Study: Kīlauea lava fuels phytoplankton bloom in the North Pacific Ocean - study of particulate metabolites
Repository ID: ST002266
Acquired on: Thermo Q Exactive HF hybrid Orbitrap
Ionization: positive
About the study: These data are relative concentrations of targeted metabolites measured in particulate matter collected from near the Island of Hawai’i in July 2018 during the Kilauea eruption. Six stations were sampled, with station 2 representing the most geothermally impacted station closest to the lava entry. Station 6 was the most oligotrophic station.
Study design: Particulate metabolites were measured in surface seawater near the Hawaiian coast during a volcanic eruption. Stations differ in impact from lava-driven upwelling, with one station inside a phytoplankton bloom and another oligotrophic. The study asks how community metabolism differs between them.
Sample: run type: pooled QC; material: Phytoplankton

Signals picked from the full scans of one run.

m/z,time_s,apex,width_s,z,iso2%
164.0669,31,6.4e5,1,-,-
200.9723,32,8.2e5,3,1,-
172.9771,32,7.4e5,2,-,-
141.0509,32,6.8e5,2,-,-
111.0920,32,4.0e5,2,-,-
156.9661,32,3.8e5,3,-,-
178.9907,32,3.6e5,4,-,-
90.9482,32,3.6e5,3,-,-
96.9614,32,3.3e5,2,-,-
121.9664,32,3.1e5,4,-,-
132.0037,32,2.6e5,3,-,-
136.0618,32,2.5e5,2,-,-
109.0764,32,2.3e5,2,-,-
196.0480,32,2.0e5,4,-,-
112.0873,32,1.9e5,2,-,-
103.9560,32,1.6e5,2,-,-
107.9508,32,1.4e5,2,-,-
97.0765,32,1.0e5,2,-,-
151.0979,32,8.7e4,2,-,-
145.9855,32,8.4e4,3,-,-
294.8629,32,8.3e4,2,-,-
236.9387,32,7.9e4,3,-,-
167.9820,32,7.7e4,3,-,-
125.9612,32,7.1e4,3,-,-
189.9799,32,6.6e4,3,-,-
275.8889,32,6.2e4,2,-,-
104.0091,32,6.1e4,3,-,-
293.8550,32,6.1e4,2,-,-
293.9995,32,5.7e4,3,-,-
184.4856,32,5.5e4,3,-,-
147.9450,32,5.5e4,2,-,-
284.8340,32,5.3e4,2,-,-
168.9402,32,4.8e4,3,-,-
157.9740,32,4.5e4,3,-,-
131.0704,32,4.4e4,4,-,-
137.9875,32,7.5e5,3,-,-
114.9718,32,7.3e5,3,-,-
165.9830,32,3.9e5,3,-,-
189.9591,32,3.6e5,3,-,-
146.9614,32,2.9e5,3,-,-
